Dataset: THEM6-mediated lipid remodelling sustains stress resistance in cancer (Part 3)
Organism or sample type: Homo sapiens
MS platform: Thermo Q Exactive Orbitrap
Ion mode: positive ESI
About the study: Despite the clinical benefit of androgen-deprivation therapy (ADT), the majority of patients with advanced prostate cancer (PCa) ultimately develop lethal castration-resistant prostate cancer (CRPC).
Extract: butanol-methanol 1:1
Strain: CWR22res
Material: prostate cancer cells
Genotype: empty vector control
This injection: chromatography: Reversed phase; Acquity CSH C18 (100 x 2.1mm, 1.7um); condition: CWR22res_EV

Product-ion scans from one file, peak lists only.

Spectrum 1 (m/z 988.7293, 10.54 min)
73.9545:47  77.0918:51  92.8638:52  159.9372:100  422.9101:67  541.9828:70
646.6077:88

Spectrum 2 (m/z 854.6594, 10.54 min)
60.5417:13  61.7815:13  76.8029:15  78.0137:13  85.4935:15  144.6588:15
177.7502:16  184.0732:100  230.3970:20  327.7166:18  370.4769:21

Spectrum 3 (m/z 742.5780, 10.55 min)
296.7260:25  351.2883:100  365.3026:38  585.7935:24  623.2842:24

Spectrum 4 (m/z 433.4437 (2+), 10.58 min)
62.8600:2  64.8461:2  71.0853:3  76.6527:2  76.8086:2  81.0697:2
91.2946:3  166.2216:2  173.9589:2  180.1520:2  213.4972:2  251.4933:2
268.2998:11  287.3045:2  296.8090:2  312.2878:17  314.3278:8  314.8299:3
337.1763:2  341.3520:12  392.1715:2  424.4387:9  424.9333:6  425.4298:3
433.4426:100  537.3674:3

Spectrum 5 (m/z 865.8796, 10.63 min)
170.9796:37  341.3506:100  437.8379:46  552.9072:38  579.5772:89  593.5280:50

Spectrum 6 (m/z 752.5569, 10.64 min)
75.0916:14  83.0514:14  120.9657:15  159.8707:16  164.0083:56  167.9529:15
184.0723:27  262.9063:100  360.8836:20  589.5438:25  611.5238:22  709.5081:60
752.5469:50

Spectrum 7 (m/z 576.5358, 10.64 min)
60.0672:100  65.8442:72  90.1898:87  94.7329:82  105.4250:82  124.6236:96
140.3802:82  146.3953:79  392.5257:92

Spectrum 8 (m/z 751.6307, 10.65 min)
108.9849:11  183.2064:13  184.0728:100  185.0764:36  186.0772:35  228.0841:12
247.1051:15  533.4915:13

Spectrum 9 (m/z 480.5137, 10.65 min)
98.1364:5  284.8877:12  390.9218:6  480.5121:100

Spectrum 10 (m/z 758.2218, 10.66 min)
55.9006:1  73.0463:9  91.0571:6  141.8429:1  149.0443:11  167.0552:18
184.0725:5  221.0830:10  223.0626:2  225.0420:14  239.0941:24  281.0499:15
285.0075:4  295.1019:6  299.0608:100  341.0143:5  344.9756:5  355.0688:26
359.0269:40  369.1216:2  415.0352:30  429.0875:36  475.0045:3  503.1058:25
621.1172:2  673.6051:2

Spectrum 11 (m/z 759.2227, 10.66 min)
73.0468:8  91.0571:11  149.0441:18  167.0547:20  221.0833:7  225.0422:10
239.0942:25  240.0954:10  281.0490:14  282.0510:8  286.0098:4  295.1022:3
299.0606:100  300.0617:59  342.0192:4  344.9762:5  345.9767:4  355.0693:21
356.0698:19  358.9854:4  359.0269:33  360.0274:30  415.0344:20  416.0366:23
429.0858:18  430.0874:28  503.1051:14  504.1070:27

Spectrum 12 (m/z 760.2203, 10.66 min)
73.0465:11  91.0571:7  149.0441:12  167.0550:14  184.0728:100  221.0835:8
225.0419:8  239.0936:18  241.0919:6  281.0491:11  299.0606:57  300.0615:24
301.0587:30  355.0675:15  356.0676:6  357.0679:10  359.0262:20  360.0275:9
361.0252:19  415.0360:11  416.0360:8  417.0326:17  429.0885:12  430.0867:6
431.0858:20  503.1043:5  505.1035:19  619.5657:26
